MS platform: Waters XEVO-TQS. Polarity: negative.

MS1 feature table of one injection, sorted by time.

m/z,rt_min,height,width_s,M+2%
246.777,6.25,3.7e6,73,-
244.600,6.25,2.8e6,14,-
245.048,6.29,3.5e6,47,-
223.276,6.29,2.0e6,10,-
244.407,6.32,2.0e6,24,-
244.984,6.36,3.0e6,29,-
232.177,6.39,3.3e6,24,-
322.912,6.39,2.6e6,29,-
276.553,6.39,2.3e6,24,-
248.890,6.39,2.3e6,31,-
312.091,6.42,1.2e7,12,-
312.347,6.42,1.2e7,12,-
312.027,6.42,1.1e7,10,-
312.155,6.42,1.0e7,10,-
312.219,6.42,9.7e6,12,-
312.283,6.42,9.4e6,10,-
310.554,6.42,9.0e6,14,-
312.411,6.42,8.6e6,12,-
312.475,6.42,8.3e6,12,-
312.539,6.42,7.5e6,14,-
313.243,6.42,6.0e6,14,-
313.051,6.42,5.5e6,10,-
312.987,6.42,5.5e6,14,-
244.664,6.42,2.8e6,41,-
278.730,6.42,2.7e6,94,-
311.899,6.46,1.2e7,12,-
311.963,6.46,8.5e6,14,-
312.795,6.46,7.8e6,14,-
312.731,6.46,6.7e6,14,-
312.603,6.46,6.6e6,14,-
313.307,6.46,6.4e6,12,-
312.667,6.46,6.2e6,12,-
313.179,6.46,5.6e6,12,-
313.371,6.46,5.4e6,14,-
313.564,6.46,4.6e6,14,-
313.435,6.46,4.1e6,37,-
258.047,6.46,3.6e6,88,-
113.128,6.46,3.1e6,33,-
155.267,6.46,3.1e6,16,-
244.535,6.46,2.7e6,16,-
160.198,6.46,2.6e6,43,-
347.436,6.46,2.2e6,16,-
136.824,6.49,1.2e7,14,-
311.835,6.49,1.1e7,14,-
179.218,6.49,9.1e6,14,-
179.282,6.49,8.8e6,12,-
133.301,6.49,8.7e6,12,-
312.859,6.49,8.3e6,10,-
58.499,6.49,6.6e6,18,-
179.346,6.49,4.9e6,12,-
324.449,6.49,4.9e6,43,-
159.430,6.49,3.8e6,35,-
313.628,6.49,3.8e6,16,-
247.225,6.49,3.6e6,35,-
226.093,6.49,3.5e6,24,-
225.389,6.49,3.5e6,43,-
182.612,6.49,3.4e6,51,-
136.375,6.53,1.1e7,12,-
135.351,6.53,8.1e6,16,-
137.272,6.53,6.2e6,18,-
256.190,6.53,5.0e6,16,-
61.893,6.53,3.7e6,12,-
61.765,6.53,2.6e6,8,-
59.139,6.56,1.2e7,18,-
59.267,6.56,1.2e7,16,-
59.203,6.56,1.2e7,16,-
158.277,6.56,6.3e6,18,-
133.365,6.56,4.8e6,12,-
156.356,6.56,4.8e6,10,-
61.829,6.56,3.2e6,14,-
254.205,6.56,2.3e6,16,-
226.221,6.56,2.3e6,14,-
59.331,6.59,1.2e7,10,-
169.420,6.59,7.7e6,18,-
221.675,6.59,3.6e6,94,-
248.762,6.59,2.5e6,24,-
326.626,6.63,8.5e6,16,-
326.818,6.63,7.1e6,10,-
326.754,6.63,7.0e6,12,-
327.074,6.63,5.6e6,18,-
327.394,6.63,4.6e6,10,-
221.419,6.63,3.2e6,27,-
223.340,6.63,2.8e6,18,-
246.393,6.63,2.4e6,31,-
326.434,6.66,1.4e7,10,-
326.498,6.66,1.3e7,12,-
326.562,6.66,1.3e7,12,-
324.577,6.66,1.1e7,10,-
326.690,6.66,9.2e6,12,-
327.202,6.66,7.1e6,12,-
327.138,6.66,6.9e6,10,-
327.266,6.66,6.1e6,14,-
327.010,6.66,5.9e6,22,-
326.882,6.66,5.8e6,16,-
326.946,6.66,5.5e6,14,-
212.518,6.66,2.4e6,14,-
225.901,6.70,2.8e6,49,-
255.037,6.70,2.5e6,29,-
249.274,6.73,1.8e6,8,-
133.301,6.83,1.2e7,14,-
58.499,6.83,6.4e6,18,-
338.600,6.87,1.4e7,12,-
58.755,6.87,1.3e7,14,-
135.287,6.87,9.6e6,14,-
137.144,6.87,9.0e6,16,-
135.543,6.87,7.8e6,14,-
137.208,6.87,7.0e6,12,-
341.225,6.87,7.0e6,12,-
137.336,6.87,5.6e6,12,-
159.494,6.87,4.1e6,29,-
213.414,6.87,3.4e6,16,-
147.198,6.87,3.2e6,33,-
221.931,6.87,3.1e6,43,-
62.021,6.87,3.1e6,12,-
61.829,6.87,3.0e6,8,-
61.957,6.87,3.0e6,10,-
296.723,6.87,2.5e6,31,-
340.521,6.90,1.4e7,14,-
58.819,6.90,1.4e7,14,-
340.777,6.90,1.3e7,14,-
59.139,6.90,1.2e7,12,-
340.841,6.90,1.2e7,8,-
59.011,6.90,1.2e7,14,-
340.713,6.90,1.1e7,12,-
58.947,6.90,1.1e7,14,-
59.203,6.90,1.0e7,14,-
340.905,6.90,9.5e6,8,-
341.097,6.90,9.0e6,10,-
136.375,6.90,8.9e6,16,-
59.267,6.90,8.5e6,14,-
135.351,6.90,8.0e6,12,-
340.969,6.90,7.9e6,10,-
59.331,6.90,7.6e6,16,-
341.033,6.90,6.8e6,12,-
341.353,6.90,6.6e6,8,-
338.536,6.90,5.8e6,8,-
341.289,6.90,5.2e6,12,-
341.417,6.90,4.5e6,10,-
310.554,6.90,4.3e6,18,-
58.434,6.90,4.0e6,12,-
225.581,6.90,3.4e6,51,-
62.149,6.90,3.2e6,16,-
233.329,6.90,3.1e6,22,-
313.820,6.90,3.1e6,14,-
221.611,6.90,2.9e6,33,-
169.548,6.90,2.7e6,10,-
225.965,6.90,2.6e6,71,-
159.366,6.90,2.3e6,18,-
248.442,6.90,2.2e6,10,-
112.808,6.90,2.2e6,14,-
146.430,6.90,2.0e6,27,-
58.883,6.93,1.2e7,14,-
133.237,6.93,1.1e7,14,-
58.691,6.93,1.1e7,14,-
59.075,6.93,1.1e7,14,-
136.568,6.93,9.8e6,16,-
58.563,6.93,8.2e6,14,-
179.410,6.93,5.2e6,39,-
225.325,6.93,4.4e6,10,-
221.803,6.93,3.5e6,94,-
225.709,6.93,3.4e6,20,-
147.326,6.93,3.1e6,8,-
61.893,6.93,3.1e6,16,-
113.000,6.97,3.3e6,31,-
222.059,6.97,3.2e6,41,-
221.483,6.97,3.0e6,90,-
313.435,6.97,2.9e6,12,-
221.355,6.97,2.2e6,24,-
250.043,7.00,4.5e6,14,-
182.484,7.00,3.5e6,24,-
248.762,7.00,3.0e6,33,-
250.235,7.00,2.1e6,12,-
310.490,7.04,2.8e6,12,-
248.890,7.04,2.7e6,35,-
253.692,7.04,2.3e6,12,-
248.954,7.07,2.9e6,22,-
236.659,7.07,2.5e6,12,-
255.998,7.14,3.0e6,20,-
296.787,7.14,2.7e6,29,-
236.723,7.14,2.4e6,20,-
283.340,7.14,2.0e6,14,-
249.274,7.17,2.3e6,35,-
59.267,7.21,8.4e6,16,-
311.643,7.21,6.2e6,16,-
181.331,7.21,5.5e6,33,-
248.378,7.21,4.9e6,31,-
225.901,7.21,3.7e6,35,-
317.085,7.21,2.9e6,12,-
313.564,7.21,2.6e6,22,-
316.893,7.21,2.5e6,12,-
59.011,7.24,1.2e7,14,-
58.883,7.24,1.0e7,14,-
59.203,7.24,9.5e6,14,-
59.075,7.24,9.4e6,14,-
58.819,7.24,8.6e6,14,-
58.499,7.24,5.1e6,35,-
147.262,7.24,4.1e6,18,-
62.021,7.24,3.8e6,10,-
61.829,7.24,3.8e6,12,-
61.957,7.24,3.8e6,10,-
58.434,7.24,2.9e6,8,-
327.202,7.24,2.7e6,37,-
312.283,7.24,2.6e6,16,-
316.957,7.24,2.5e6,12,-
269.893,7.24,2.1e6,20,-
59.139,7.27,9.4e6,14,-
58.627,7.27,9.2e6,16,-
58.563,7.27,7.0e6,14,-
183.316,7.27,6.0e6,20,-
62.085,7.27,4.2e6,10,-
313.499,7.27,3.7e6,61,-
221.547,7.27,3.3e6,55,-
249.338,7.27,3.2e6,55,-
297.748,7.27,3.1e6,22,-
249.146,7.27,2.8e6,27,-
226.157,7.27,2.8e6,18,-
112.744,7.27,1.9e6,31,-
133.237,7.31,1.4e7,16,-
158.213,7.31,1.2e7,18,-
58.691,7.31,9.5e6,14,-
133.301,7.31,8.4e6,16,-
160.134,7.31,4.3e6,45,-
137.272,7.31,4.1e6,12,-
133.365,7.31,3.8e6,8,-
326.690,7.31,3.5e6,18,-
245.240,7.31,3.4e6,20,-
324.513,7.31,3.1e6,27,-
61.765,7.31,3.1e6,14,-
159.366,7.31,3.0e6,10,-
326.946,7.31,3.0e6,16,-
61.701,7.31,2.9e6,10,-
269.829,7.31,2.7e6,20,-
221.419,7.34,4.1e6,31,-
326.754,7.34,3.7e6,31,-
236.851,7.34,3.1e6,20,-
246.328,7.34,3.0e6,33,-
269.957,7.34,2.9e6,22,-
327.010,7.34,2.2e6,14,-
227.118,7.38,1.1e7,16,-
227.310,7.38,1.1e7,8,-
227.054,7.38,1.0e7,45,-
227.182,7.38,9.7e6,10,-
227.246,7.38,8.3e6,10,-
227.374,7.38,5.9e6,12,-
221.611,7.38,3.4e6,12,-
244.600,7.48,6.3e6,65,-
244.664,7.51,6.4e6,49,-
248.954,7.51,3.0e6,14,-
316.637,7.55,3.2e6,84,-
135.287,7.58,1.2e7,16,-
253.564,7.58,8.8e6,10,-
253.436,7.58,8.2e6,16,-
253.244,7.58,7.9e6,6,-
253.308,7.58,7.9e6,6,-
253.628,7.58,6.0e6,14,-
313.435,7.58,5.7e6,18,-
253.500,7.58,5.6e6,16,-
253.757,7.58,5.1e6,24,-
253.692,7.58,5.0e6,29,-
221.995,7.58,4.3e6,88,-
339.880,7.58,4.0e6,20,-
137.272,7.58,3.8e6,12,-
223.340,7.58,3.6e6,45,-
340.265,7.58,3.5e6,22,-
158.341,7.61,4.9e6,18,-
169.548,7.61,4.7e6,10,-
249.082,7.61,4.1e6,47,-
113.256,7.61,3.4e6,18,-
225.773,7.61,3.1e6,27,-
831.584,7.61,3.0e6,14,-
169.484,7.65,1.0e7,12,-
225.325,7.65,5.8e6,35,-
339.816,7.65,4.8e6,16,-
133.365,7.65,4.6e6,12,-
168.331,7.65,3.6e6,10,-
250.235,7.65,3.5e6,31,-
225.709,7.65,3.3e6,31,-
315.613,7.65,3.2e6,16,-
340.201,7.65,2.7e6,16,-
268.036,7.65,2.6e6,22,-
162.824,7.65,2.4e6,14,-
179.346,7.68,1.2e7,16,-
133.301,7.68,8.0e6,14,-
61.829,7.68,5.1e6,10,-
278.794,7.68,4.6e6,12,-
146.494,7.68,4.2e6,18,-
155.267,7.68,4.1e6,14,-
245.176,7.68,4.0e6,43,-
311.899,7.68,3.5e6,24,-
181.395,7.68,3.5e6,12,-
279.242,7.68,3.3e6,16,-
316.829,7.68,3.1e6,35,-
246.393,7.71,4.7e6,59,-
182.484,7.71,3.9e6,24,-
316.701,7.71,3.9e6,12,-
226.029,7.71,3.5e6,12,-
270.021,7.71,2.8e6,27,-
244.984,7.75,5.2e6,67,-
225.645,7.75,4.0e6,65,-
212.454,7.75,3.7e6,37,-
232.433,7.78,6.7e6,31,-
269.637,7.78,4.1e6,14,-
245.048,7.82,5.8e6,33,-
246.328,7.82,4.0e6,10,-
269.189,7.82,3.3e6,8,-
246.969,7.85,6.3e6,59,-
223.468,7.85,5.7e6,45,-
267.588,7.85,3.2e6,10,-
267.844,7.85,3.2e6,12,-
249.018,7.85,3.1e6,10,-
267.524,7.85,3.1e6,14,-
225.517,7.88,4.0e6,92,-
155.267,7.92,6.5e6,8,-
213.414,7.92,6.0e6,14,-
326.242,7.92,5.5e6,49,-
134.326,7.95,1.1e7,61,-
135.287,7.95,1.0e7,12,-
311.963,7.95,5.4e6,27,-
160.134,7.95,4.6e6,12,-
224.749,7.99,1.4e7,112,-
133.237,7.99,1.3e7,16,-
132.341,7.99,1.1e7,29,-
254.653,7.99,9.8e6,10,-
156.356,7.99,8.9e6,14,-
135.351,7.99,8.1e6,14,-
339.944,7.99,7.6e6,12,-
169.548,7.99,7.5e6,10,-
283.148,7.99,7.3e6,31,-
283.532,7.99,6.9e6,24,-
297.491,7.99,6.5e6,16,-
61.893,7.99,5.2e6,8,-
224.172,7.99,5.0e6,20,-
159.430,7.99,4.8e6,29,-
312.091,7.99,4.2e6,14,-
245.112,7.99,4.0e6,37,-
283.724,8.02,6.6e6,16,-
313.179,8.02,6.0e6,43,-
234.994,8.02,6.0e6,33,-
226.285,8.02,5.7e6,27,-
147.198,8.02,5.6e6,12,-
222.123,8.02,5.5e6,24,-
182.740,8.02,5.3e6,86,-
225.389,8.02,5.3e6,20,-
225.901,8.02,5.2e6,14,-
311.835,8.02,5.1e6,12,-
282.892,8.02,5.0e6,24,-
212.582,8.05,7.6e6,41,-
226.413,8.05,7.3e6,47,-
224.300,8.05,7.2e6,49,-
283.212,8.05,7.1e6,22,-
212.518,8.05,6.8e6,49,-
159.622,8.05,5.7e6,18,-
179.474,8.05,5.3e6,14,-
296.723,8.05,4.6e6,43,-
168.331,8.05,4.4e6,10,-
313.628,8.05,3.8e6,22,-
226.606,8.09,1.0e7,45,-
283.404,8.09,8.2e6,22,-
247.161,8.09,8.0e6,41,-
233.073,8.09,7.5e6,27,-
282.828,8.09,6.3e6,14,-
248.442,8.09,6.1e6,24,-
316.317,8.09,5.9e6,16,-
282.956,8.09,5.8e6,18,-
316.637,8.09,5.8e6,24,-
297.748,8.09,5.1e6,33,-
182.548,8.09,5.1e6,53,-
312.283,8.09,3.9e6,35,-
402.821,8.12,1.4e7,8,-
402.885,8.12,1.2e7,8,-
402.757,8.12,8.9e6,10,-
403.718,8.12,8.4e6,18,-
244.920,8.12,5.9e6,59,-
244.792,8.16,4.6e6,73,-
226.349,8.19,7.1e6,27,-
246.713,8.22,8.3e6,63,-
246.521,8.22,7.0e6,53,-
316.893,8.22,5.0e6,18,-
212.710,8.26,1.1e7,45,-
249.466,8.26,9.4e6,29,-
247.353,8.29,1.2e7,63,-
476.773,8.29,1.2e7,12,-
213.030,8.29,1.2e7,59,-
248.250,8.33,1.4e7,39,-
179.410,8.33,1.2e7,12,-
249.914,8.33,1.2e7,35,-
248.314,8.33,1.1e7,12,-
212.838,8.33,1.1e7,55,-
249.786,8.33,1.0e7,37,-
213.286,8.33,9.9e6,33,-
212.774,8.33,9.5e6,59,-
310.490,8.33,8.6e6,20,-
224.364,8.33,8.4e6,49,-
213.350,8.33,7.8e6,33,-
183.124,8.33,7.4e6,27,-
168.395,8.36,1.2e7,86,-
212.966,8.36,1.2e7,49,-
249.722,8.36,1.1e7,45,-
213.222,8.36,1.1e7,39,-
213.094,8.36,9.9e6,63,-
